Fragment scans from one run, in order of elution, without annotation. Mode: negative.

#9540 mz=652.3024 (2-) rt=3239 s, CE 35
         M/Z     Relative
-------------------------
    583.4431           12
    592.2538            4
    601.4645            9
    610.4049            6
    621.6613            5
    622.3973           10
    631.4365          100
    634.4876           12
   1185.5703           10
   1245.6030           14

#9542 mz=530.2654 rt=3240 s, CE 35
         M/Z     Relative
-------------------------
    187.1256            5
    189.0171            7
    244.2097            7
    284.1741           40
    302.1595          100
    357.2977           43
    359.2441           18
    360.2155            7
    444.4485            5
    486.3198            6
    488.3151           34
    512.4008            8

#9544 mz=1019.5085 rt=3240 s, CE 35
         M/Z     Relative
-------------------------
    406.3657           13
    468.3281           15
    501.3278           14
    544.0997           15
    588.2188           28
    595.3600            8
    609.5522           33
    657.7662           10
    688.2849           27
    721.8343            9
    820.8546            9
    824.7695            9
    872.5521           26
    874.5149           12
    888.5702           16
    890.1740           12
    907.5936            7
    954.8096           15
    976.4014           52
    977.6923           12
    990.4286          100
   1002.5532          100

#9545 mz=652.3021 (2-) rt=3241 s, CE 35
         M/Z     Relative
-------------------------
    583.4783           10
    592.5157            7
    601.4173           11
    607.7024            5
    608.5651            6
    610.3846            5
    622.3025            8
    631.3847          100
    634.2335           13
   1245.5851           16

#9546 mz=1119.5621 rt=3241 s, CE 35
         M/Z     Relative
-------------------------
    612.5066           26
    619.3963           28
    715.3750           16
    754.5309           25
    760.1678           22
    777.4354           27
    857.7906           51
    858.5691           22
    895.6459           29
    939.9203           49
    953.9430           35
    957.4004           22
    996.4011           28
   1000.1724           24
   1057.3245           28
   1058.5750           21
   1074.7811           20
   1075.5646           34
   1088.5408           64
   1100.2948          100
   1101.6721           42
   1102.6763           23

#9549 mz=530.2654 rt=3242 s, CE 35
         M/Z     Relative
-------------------------
    189.0602            7
    244.2448            9
    260.3145            5
    284.2297           36
    302.1857          100
    317.3221            5
    357.2667           44
    359.2567           16
    360.2544            5
    444.4009            7
    486.3528            9
    488.3553           36
    512.3100            8

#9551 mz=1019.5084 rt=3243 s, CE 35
         M/Z     Relative
-------------------------
    619.3813           10
    661.3931           10
    742.4145           13
    776.0956            9
    798.4551           19
    818.6992           19
    858.6621           13
    878.7073           10
    882.4846            7
    887.0610           17
    891.7456           18
    921.7617           10
    975.4879           24
    976.6990           18
    978.6992            7
    983.0465           12
    989.1008           14
    990.6587           30
    998.4019           30
    999.3015           14
   1002.4075          100
   1003.3322           10

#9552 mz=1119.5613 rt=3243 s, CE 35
         M/Z     Relative
-------------------------
    398.9890           19
    545.5792           18
    554.7636           56
    622.7328           49
    710.3180           45
    759.1217           35
    759.7720           51
    772.6383           17
    777.6436           24
    828.2272           21
    841.2963           28
    890.3761           28
    895.6586           87
    913.4087           17
    957.6318           57
    969.1689           45
   1015.4309           17
   1075.8481           89
   1088.6273           66
   1089.7961           80
   1101.3888          100
   1102.7821           26

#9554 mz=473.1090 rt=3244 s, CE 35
         M/Z     Relative
-------------------------
    267.9927          100
    269.1338           60
    413.1504           18

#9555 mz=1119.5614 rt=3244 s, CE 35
         M/Z     Relative
-------------------------
    686.5327           27
    687.6655           21
    720.5435           26
    729.6985           44
    759.7134           24
    771.5581           38
    777.4134           56
    793.8229           18
    871.2690           27
    892.5961           34
    895.6398           56
    973.6383           26
   1029.6267           33
   1057.4766           48
   1072.8704           31
   1074.9779           98
   1075.6423           39
   1087.5442           35
   1089.7220           32
   1099.8679          100
   1100.7314           19
   1101.5238           67

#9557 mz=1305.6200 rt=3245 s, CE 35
         M/Z     Relative
-------------------------
    587.4594            9
    605.4090           10
    763.4331           12
    851.4471           11
    871.3367            8
    881.4370            7
    907.4561            9
    925.5291           29
    949.4205            8
    967.5433           61
    995.6462           23
    997.4917           23
   1009.4683           25
   1013.5831           10
   1141.4941           54
   1159.5613           98
   1177.5884            7
   1201.4238           17
   1245.5798           59
   1263.6205          100
   1286.8041           14
   1287.5490           30

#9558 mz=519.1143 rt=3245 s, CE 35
         M/Z     Relative
-------------------------
    269.1262            9
    276.1654            5
    473.1620          100
    474.3320            5
    475.3137            7
    488.3319            5
    501.4056           10

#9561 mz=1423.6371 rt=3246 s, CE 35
         M/Z     Relative
-------------------------
    893.5295            9
    984.5132            9
   1027.3248            9
   1085.4741           16
   1110.7618           10
   1131.7322           11
   1156.5406            9
   1175.5442           12
   1203.4192           10
   1216.7296           10
   1217.3643           15
   1234.7954            9
   1277.6464            8
   1339.5725           11
   1378.2361           29
   1379.2533           28
   1379.9799           22
   1391.7065           16
   1393.6730           17
   1404.6857          100
   1405.6532           69
   1411.1112           12

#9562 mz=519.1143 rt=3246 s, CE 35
         M/Z     Relative
-------------------------
    269.2598            8
    276.2161           44
    314.1185            4
    344.1675            5
    356.0491            6
    357.4304           13
    388.3209            5
    413.2933            4
    419.2155           10
    431.4339            5
    432.4874            5
    458.4601            5
    459.3784            8
    473.1846          100
    474.4396           36
    475.4034           53
    482.2145            7
    488.4109           25
    489.4768           14
    495.0037            8
    500.4252           24
    501.3943           61

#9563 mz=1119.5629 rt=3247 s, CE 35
         M/Z     Relative
-------------------------
    497.3836           19
    527.3997           22
    662.4164           35
    746.6117           30
    758.4548           31
    796.6117           22
    820.3892           43
    857.4969           18
    892.4756           26
    896.4303           37
    973.5519           28
    991.4000           18
   1013.5844           25
   1056.7594           23
   1058.7435           51
   1075.5571           30
   1076.6053          100
   1089.5325           43
   1090.7155           33
   1101.3259           31
   1102.0969           43
   1102.8381           66

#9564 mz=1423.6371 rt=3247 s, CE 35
         M/Z     Relative
-------------------------
    678.5366            9
    776.6422           11
   1052.8898           10
   1131.8059           17
   1139.8141            9
   1176.6472           25
   1252.5250           25
   1292.9559            9
   1323.9713            9
   1362.2897           17
   1363.8550            9
   1367.2400           13
   1374.5482           14
   1379.6993           31
   1387.8280           22
   1391.8583           29
   1394.3939           15
   1397.1897           15
   1403.4326           11
   1405.7102           82
   1406.6899          100
   1407.5778           21

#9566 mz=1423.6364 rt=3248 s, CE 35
         M/Z     Relative
-------------------------
    833.5851           24
    963.0468           17
   1174.5640           17
   1191.5662           32
   1215.8384           16
   1234.3992           28
   1235.8713           17
   1253.6501           26
   1277.7059           25
   1294.8674           22
   1321.4741           18
   1360.6847           18
   1362.1790           38
   1363.2549           23
   1374.2979           18
   1378.9790           31
   1379.8499           45
   1401.2429           16
   1402.7776           26
   1404.5509          100
   1405.4027           56
   1408.4531           22

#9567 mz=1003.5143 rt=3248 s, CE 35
         M/Z     Relative
-------------------------
    474.3900           23
    482.9938           53
    485.4025           28
    525.3392           26
    535.5786           44
    599.5256           24
    607.3821           24
    661.3495           73
    733.2448           25
    810.2625           25
    818.5486           29
    839.3163           27
    879.1829           39
    943.2294           25
    958.7653           34
    959.8187           36
    967.1130           31
    972.7133          100
    973.8529           79
    981.6609           86
    985.4863           37
    986.1780           91

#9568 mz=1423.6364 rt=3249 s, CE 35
         M/Z     Relative
-------------------------
    862.3116           13
   1226.2510            9
   1229.8000           10
   1278.7344           11
   1282.5269            9
   1284.6476            8
   1295.9192            8
   1363.9004           10
   1374.4410           34
   1375.8604           13
   1377.5681            9
   1379.8467            9
   1381.5685           15
   1386.8389            8
   1389.0508            8
   1394.8546            9
   1401.8680           24
   1402.4932           15
   1403.7322           13
   1405.5470          100
   1406.3997           57
   1407.1329           19

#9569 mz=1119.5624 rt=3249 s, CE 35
         M/Z     Relative
-------------------------
    498.5331           15
    536.2038           21
    777.6548           26
    778.7136           18
    784.3679           26
    797.7588           13
    835.6484           10
    858.7698           16
    873.0684           18
    896.4546           27
    914.5165           15
    921.3646           10
    949.5345           16
    950.9539           12
    991.6997           15
   1057.6334           52
   1075.8329           64
   1076.6996          100
   1090.8838           15
   1101.4856           35
   1102.3912           41
   1103.7279           15

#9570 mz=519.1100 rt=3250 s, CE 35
         M/Z     Relative
-------------------------
    268.9769           11
    275.0336            7
    276.1965          100
    310.9048            6
    339.3668            8
    360.2652            9
    388.3211            7
    404.2704            9
    414.3719            6
    415.9917           10
    417.4782            8
    419.1194            8
    430.2418            9
    456.5295            6
    473.2460           47
    474.3282           40
    475.4047           57
    488.3142           50
    489.3021           25
    500.2676           40
    501.4559           57
    509.6938           13

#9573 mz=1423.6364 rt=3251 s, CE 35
         M/Z     Relative
-------------------------
    821.6414           12
    875.6523           12
    961.3713           14
   1017.7921           13
   1098.5015           24
   1157.5544           15
   1193.4872           16
   1217.5732           18
   1235.4307           19
   1261.2332           19
   1294.8572           20
   1315.0378           17
   1317.0120           21
   1339.9019           18
   1361.8401           25
   1363.3140           30
   1378.9550           55
   1379.9285           35
   1381.6620           30
   1387.6416           15
   1392.8687           17
   1404.7966          100

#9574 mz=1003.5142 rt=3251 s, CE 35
         M/Z     Relative
-------------------------
    362.1110           16
    490.2767            7
    558.3300            8
    615.3810           24
    616.7471           21
    646.3710           10
    648.2669            7
    708.2775            7
    829.6536            8
    832.7267            7
    859.4127            7
    873.4972            7
    889.5929            9
    891.7583            9
    917.7902           14
    947.9801           12
    960.4705          100
    968.6008           19
    973.7910           31
    974.6053           44
    986.0989           53
    986.7318           53

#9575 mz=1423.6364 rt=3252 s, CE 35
         M/Z     Relative
-------------------------
    858.6428           12
    963.8516           24
   1005.5273           12
   1035.6653           19
   1077.6746           11
   1115.3568           12
   1211.5565           11
   1217.4041           11
   1242.5815           13
   1318.6099           12
   1322.4990           18
   1338.2161           22
   1361.8677           39
   1379.7234           37
   1380.6935           56
   1387.8564           10
   1389.9803           14
   1394.7236           15
   1402.4199           15
   1405.6687          100
   1406.4915           30
   1407.2279           10

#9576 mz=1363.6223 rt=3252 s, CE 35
         M/Z     Relative
-------------------------
    673.5245            7
    817.4084            7
    877.5286           19
    923.4778            6
    967.5944           14
    977.4508            7
    995.5869           20
   1009.5641            9
   1013.4841           19
   1033.3478            8
   1051.4771           10
   1139.5270           31
   1157.5717          100
   1175.5898           88
   1199.5992           19
   1201.5759           12
   1217.5381           67
   1259.4285           19
   1285.5588            7
   1303.6042           79
   1321.6808           74
   1345.4159           51

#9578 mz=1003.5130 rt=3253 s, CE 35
         M/Z     Relative
-------------------------
    446.2300           11
    482.2345           13
    486.0629           21
    551.2175           31
    615.5938           15
    628.6434           24
    636.4352           17
    659.7322           10
    677.3541            9
    742.4338           79
    794.5376           19
    830.3646           12
    854.7155            9
    887.3195           10
    916.7351            9
    929.7419           11
    958.7336           28
    959.8845           17
    967.9436           21
    973.7811           21
    983.1143           34
    985.4554          100

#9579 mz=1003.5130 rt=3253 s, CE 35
         M/Z     Relative
-------------------------
    503.6519           23
    504.3856           11
    526.3147           10
    558.3165            8
    588.6005           15
    615.3703           41
    630.2584           11
    632.5087           11
    643.5008           10
    699.7198           10
    718.4320            9
    761.4081           15
    777.3540           13
    786.5997            9
    916.2279           24
    917.1539            9
    942.5568           10
    959.5377           21
    960.6194          100
    973.1638           58
    974.6799           78
    986.5717           77

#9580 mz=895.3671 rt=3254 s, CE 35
         M/Z     Relative
-------------------------
    687.3469           11
    877.3175          100

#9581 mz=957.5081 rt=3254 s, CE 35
         M/Z     Relative
-------------------------
    441.3328            4
    453.4489           13
    465.2585            5
    473.4274           19
    541.5144           50
    613.4827           20
    631.4427           52
    731.4710            4
    749.5081           58
    767.5856            7
    811.0142            5
    811.6567           30
    895.4284           62
    912.5552            9
    913.5320            6
    938.8690           45
    939.6296          100

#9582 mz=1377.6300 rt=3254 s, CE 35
         M/Z     Relative
-------------------------
    749.4210            8
    863.5536           10
    877.4778           17
    881.5686           10
    967.5559           25
   1009.4788           20
   1025.5724           23
   1027.5454           24
   1033.3657            8
   1043.5573           18
   1051.5920           19
   1153.5873           22
   1171.5387          100
   1189.5439           98
   1207.5886            8
   1213.5354           28
   1231.0417            9
   1231.6514           66
   1273.4067           13
   1317.5333           41
   1335.5349           85
   1359.4658           69

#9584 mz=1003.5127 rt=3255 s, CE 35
         M/Z     Relative
-------------------------
    486.1693            6
    612.4910            4
    615.4446            7
    656.3694            5
    664.3010            5
    776.9990           14
    778.6593            9
    806.3334            6
    825.3463            6
    856.7037            6
    875.0109            5
    889.5682            9
    891.8129            5
    917.4716            9
    930.6827           11
    960.4906           21
    968.9692            8
    973.9600            9
    974.7263           32
    985.7445           23
    986.6196          100
    987.5420            5

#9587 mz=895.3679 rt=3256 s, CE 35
         M/Z     Relative
-------------------------
    687.3811           11
    877.3563          100

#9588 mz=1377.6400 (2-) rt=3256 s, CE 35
         M/Z     Relative
-------------------------
    863.5526            7
    877.5238           20
    881.5364           12
    967.4500           17
   1007.4784            6
   1009.6085           12
   1025.5623           22
   1027.5845           11
   1033.4994            9
   1043.4886           13
   1051.5186           14
   1085.3674            6
   1153.4042           22
   1171.5792           99
   1189.6172          100
   1207.2847            7
   1213.4617           24
   1231.4453           64
   1273.5376           11
   1317.6069           35
   1335.6504           69
   1359.4136           58

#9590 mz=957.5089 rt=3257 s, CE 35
         M/Z     Relative
-------------------------
    453.3648           10
    473.3585           16
    541.4938           45
    569.4456            4
    613.4172           17
    631.4511           49
    649.8013            5
    749.4009           44
    767.5046           10
    811.4633           19
    895.5206           47
    912.9542            7
    916.8012            5
    938.8462           24
    939.5081          100

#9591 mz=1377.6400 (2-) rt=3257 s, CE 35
         M/Z     Relative
-------------------------
    877.5363           16
    881.4419           10
    967.5625           14
    991.4646            7
   1007.4617            7
   1009.6356           12
   1025.5367           24
   1027.5969           13
   1033.4396            8
   1043.4972           19
   1051.5554           17
   1153.5480           13
   1171.5371           85
   1189.5222          100
   1213.5446           28
   1231.5833           65
   1273.4768           12
   1317.6489           29
   1335.6981           63
   1358.9839           11
   1359.6163           39
   1962.2540           32

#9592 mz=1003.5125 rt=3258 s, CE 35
         M/Z     Relative
-------------------------
    593.4786           10
    674.3647           10
    689.4205           16
    706.6594            9
    763.6484            6
    779.0049           11
    790.9092            6
    833.5924           12
    848.7042            8
    871.4719            6
    930.0619            8
    931.4412            7
    943.5426           16
    947.0421            9
    961.7480           38
    969.6715            8
    974.2483           50
    975.3021           41
    983.1284            6
    987.3223          100
    988.1569            7
    989.5463            7

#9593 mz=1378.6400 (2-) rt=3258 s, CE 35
         M/Z     Relative
-------------------------
    877.4834           26
    967.4698           12
   1009.4624           20
   1025.4485           30
   1027.4641           13
   1043.4803           17
   1051.5403           25
   1153.6135           25
   1171.5176          100
   1172.6394           40
   1189.5725           97
   1190.5762           46
   1213.4575           31
   1214.5234           16
   1231.5389           70
   1232.6208           37
   1317.5101           42
   1318.5128           17
   1335.5366           95
   1336.7230           39
   1359.4955           71
   1360.5398           23

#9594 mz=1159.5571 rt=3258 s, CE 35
         M/Z     Relative
-------------------------
    605.5640            5
    719.5568            6
    749.4407            6
    763.5829            6
    851.4225            4
    863.5233            4
    871.5696            7
    881.5000            4
    907.4839            7
    925.4843           26
    967.4502           37
    995.4915            6
   1009.5477           18
   1013.4465           15
   1099.5776           60
   1117.6293          100

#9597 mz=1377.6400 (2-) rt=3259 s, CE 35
         M/Z     Relative
-------------------------
    877.5723           13
    881.4780           10
    923.3512            8
    967.4634           17
   1009.4860           12
   1025.5474           24
   1027.4913           16
   1043.6300           11
   1051.5916           20
   1067.5229           10
   1153.6014           11
   1171.5354          100
   1189.6322           89
   1213.4501           24
   1231.5193           67
   1273.5486           10
   1317.5416           27
   1335.1047           10
   1335.7292           63
   1359.4664           45
   1965.2731           12
   1993.8663           47

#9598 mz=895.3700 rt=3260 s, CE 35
         M/Z     Relative
-------------------------
    687.3774           11
    877.3198          100

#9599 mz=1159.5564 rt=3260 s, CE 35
         M/Z     Relative
-------------------------
    605.4978            7
    719.4344            6
    763.4700            8
    851.4906            4
    871.5085            5
    881.4657            5
    907.4830            7
    925.5034           27
    967.4854           30
   1009.5222           13
   1013.5245           12
   1099.5874           55
   1117.5325          100
   1140.5344            5

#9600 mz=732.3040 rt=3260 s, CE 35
         M/Z     Relative
-------------------------
    524.2988           19
    713.6913           11
    714.3203          100

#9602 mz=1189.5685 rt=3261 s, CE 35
         M/Z     Relative
-------------------------
    763.3561            8
    767.5852            4
    881.4663           14
    925.5562           14
    949.4608            5
    967.4575           23
   1009.5631           12
   1025.5480            9
   1043.4504           25
   1061.5417            4
   1129.0081            6
   1129.6450           48
   1147.5217          100

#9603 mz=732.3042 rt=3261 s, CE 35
         M/Z     Relative
-------------------------
    524.2928           18
    713.6625           10
    714.3124          100

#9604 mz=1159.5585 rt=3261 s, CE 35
         M/Z     Relative
-------------------------
    605.4899            4
    719.5397            6
    749.5320            4
    763.3475            5
    851.4303            5
    869.4041            4
    907.4088            7
    925.5216           26
    967.4965           29
    995.4738            7
   1009.5598           16
   1013.5148            9
   1098.9430            4
   1099.6289           58
   1117.4763          100

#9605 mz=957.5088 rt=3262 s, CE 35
         M/Z     Relative
-------------------------
    453.3654           11
    454.4451            8
    473.4081           21
    474.4704           10
    541.5200           54
    542.4706           38
    613.3651           22
    614.4749           12
    631.4056           66
    632.4406           37
    749.4530           54
    750.4523           33
    767.5139           13
    768.5907           14
    811.5380           26
    812.5652           17
    895.4345           75
    896.5001           56
    913.4836            6
    914.7267            8
    939.4658           95
    940.5089          100

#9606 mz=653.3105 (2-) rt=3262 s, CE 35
         M/Z     Relative
-------------------------
    207.2477           11
    226.2269           11
    242.1484           14
    243.0194           12
    295.4075           54
    313.3611          100
    372.4006           12
    402.0198           14
    408.1012           17
    426.3527           30
    457.3110           17
    469.4833           36
    538.6516           21
    540.5881           11
    580.3304           19
    590.2908           18
    591.4687           14
    608.4022           33
    609.5131           58
    632.3423           14
    634.5400           41
    635.4531           21

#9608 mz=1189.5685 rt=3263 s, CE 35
         M/Z     Relative
-------------------------
    749.5720            5
    763.4495            4
    881.4948           12
    899.5984            5
    925.4977           14
    967.5485           25
   1009.5745            9
   1025.5226           12
   1043.4958           30
   1129.5293           67
   1147.4939          100

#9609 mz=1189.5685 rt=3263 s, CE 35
         M/Z     Relative
-------------------------
    605.4160            5
    719.4973            7
    763.5988            7
    881.4789           12
    882.4060            7
    899.4647            5
    907.6045            6
    925.4788           20
    926.6132            8
    949.5161            6
    967.5107           31
    968.6052           11
   1009.6177           15
   1010.6221            5
   1025.5298           13
   1026.6583            8
   1043.5791           35
   1044.6757           16
   1129.5913           71
   1130.6343           41
   1147.5310          100
   1148.5648           72

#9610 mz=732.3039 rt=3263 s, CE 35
         M/Z     Relative
-------------------------
    524.3085           17
    714.2989          100

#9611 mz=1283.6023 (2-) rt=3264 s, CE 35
         M/Z     Relative
-------------------------
   1147.5991            5
   1168.7886            5
   1188.9287            4
   1189.5442          100
   1190.5367           12
   1248.4711            8
   1265.5999           36
   1266.6428            5
   1335.6559            5
   1377.5404           89
   1378.6364           15
   1951.2391           13

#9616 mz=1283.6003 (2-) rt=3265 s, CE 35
         M/Z     Relative
-------------------------
   1127.5209            4
   1147.7461            7
   1189.6111          100
   1190.5375           24
   1239.5730            5
   1248.5652            9
   1265.7202           58
   1315.6304            5
   1335.5417            5
   1377.5663           73
   1378.5648           23
   1419.4547            7

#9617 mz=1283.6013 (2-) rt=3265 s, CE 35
         M/Z     Relative
-------------------------
    734.5717            8
    812.5539            7
    850.0122            6
    860.6206            7
    938.4376            6
   1042.7380           15
   1120.7051           21
   1147.4658           10
   1151.6237            6
   1178.6521            6
   1189.6901           91
   1209.0529            6
   1221.8929           10
   1239.3845            8
   1240.1082            8
   1247.3644            8
   1248.8354           13
   1264.5967           95
   1265.7058          100
   1266.8966            7
   1335.3611            8
   1377.5321           75

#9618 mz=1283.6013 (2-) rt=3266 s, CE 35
         M/Z     Relative
-------------------------
   1147.6139            5
   1189.5474          100
   1190.5526           31
   1265.5511            9
   1377.5659           79
   1378.5920           31

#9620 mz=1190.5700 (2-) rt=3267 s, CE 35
         M/Z     Relative
-------------------------
    749.5288            4
    763.3400            4
    881.4894            8
    925.5040           13
    926.5531            7
    967.4324           21
    968.5154           11
   1009.5479           11
   1025.5398            9
   1026.5398            6
   1043.5178           22
   1044.5284            7
   1061.6039            4
   1129.5825           52
   1130.5248           24
   1147.5331          100
   1148.5311           50
   1231.4846            5
   1232.6440            5

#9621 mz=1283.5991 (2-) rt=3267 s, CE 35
         M/Z     Relative
-------------------------
   1189.5449          100
   1190.6553           19
   1231.7648            5
   1265.6887           34
   1335.4968            9
   1377.5300           81
   1378.6478           21

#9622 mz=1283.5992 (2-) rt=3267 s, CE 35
         M/Z     Relative
-------------------------
    844.4620            5
   1147.4469            4
   1189.5142           97
   1190.6750          100
   1231.2705            4
   1232.5646            6
   1240.5752            8
   1248.6337            9
   1249.5959            9
   1265.6494           24
   1266.7170           29
   1377.5211           69
   1378.6327           71
   1379.5708            4
   1952.5813           15

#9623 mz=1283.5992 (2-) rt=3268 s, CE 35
         M/Z     Relative
-------------------------
   1147.6693            5
   1189.5725          100
   1231.6483            4
   1248.6644            6
   1264.7168            9
   1265.7032           13
   1335.6018            6
   1377.5823           77
   1977.5851            9

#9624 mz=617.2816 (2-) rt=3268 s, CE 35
         M/Z     Relative
-------------------------
    225.1826            5
    242.1340          100
    243.2333           13
    259.2421            7
    276.2412           39
    277.1889           17
    337.2809           11
    355.3170           15
    356.3874           11
    389.3437            6
    390.3118           19
    441.4596           10
    442.4018            5
    485.4251            5
    487.3771            4
    503.4595            7
    572.3845           43
    573.4195           14
    598.3909           25
    599.3474           15
    607.9727            5

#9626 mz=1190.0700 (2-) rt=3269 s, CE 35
         M/Z     Relative
-------------------------
    719.4291            4
    763.4745            6
    863.5353            5
    881.5276           11
    925.5580           13
    967.4586           23
    968.4568            5
   1009.5284           11
   1025.4716           11
   1026.4845            5
   1043.4376           21
   1044.5898            6
   1061.4789            4
   1129.5710           58
   1130.5690           12
   1147.5205          100
   1148.6521           18
   1231.5171            8
   1982.2689            9

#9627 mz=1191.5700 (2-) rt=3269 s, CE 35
         M/Z     Relative
-------------------------
    720.6140            5
    882.4193           13
    925.5289            6
    926.5352           13
    967.6167            7
    968.5013           22
    969.5371            6
   1009.7051            5
   1010.5675           11
   1025.6396            5
   1026.6228           16
   1043.7002            8
   1044.5460           18
   1045.6571           10
   1062.5636            4
   1129.7463           13
   1130.6005           58
   1131.5127           25
   1147.4995           17
   1148.5770          100
   1149.5088           51
   1232.5173            7

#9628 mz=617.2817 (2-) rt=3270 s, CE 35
         M/Z     Relative
-------------------------
    242.1339          100
    243.1151           18
    259.1555            6
    276.2753           46
    277.2631           20
    337.3501            9
    355.2936           18
    356.4106            5
    371.2280            5
    389.3281            5
    390.3380           16
    407.5203            5
    441.3839            9
    442.3330            6
    485.3612            6
    503.3649           14
    572.4984           55
    573.4554           22
    586.4780            5
    598.2894           38
    599.4085           23
    607.4661            9

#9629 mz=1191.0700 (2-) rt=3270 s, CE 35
         M/Z     Relative
-------------------------
    720.4384            5
    749.4492            4
    864.4410            4
    881.9230            8
    882.6995            8
    925.5979            9
    926.5957           11
    950.1042            5
    967.4268            5
    968.5177           28
   1010.5067           16
   1026.5115           11
   1044.5222           29
   1062.5436            8
   1129.6521           17
   1130.5775           57
   1131.5183            8
   1147.6262           51
   1148.5610          100
   1149.5195           19
   1231.5115            6
   1232.4862            7

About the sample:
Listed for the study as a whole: food metagenome, blank sample
Instrument: LTQ-FT (Thermo Fisher Scientific)
Run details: organism: food metagenome; food: Natto
Dataset: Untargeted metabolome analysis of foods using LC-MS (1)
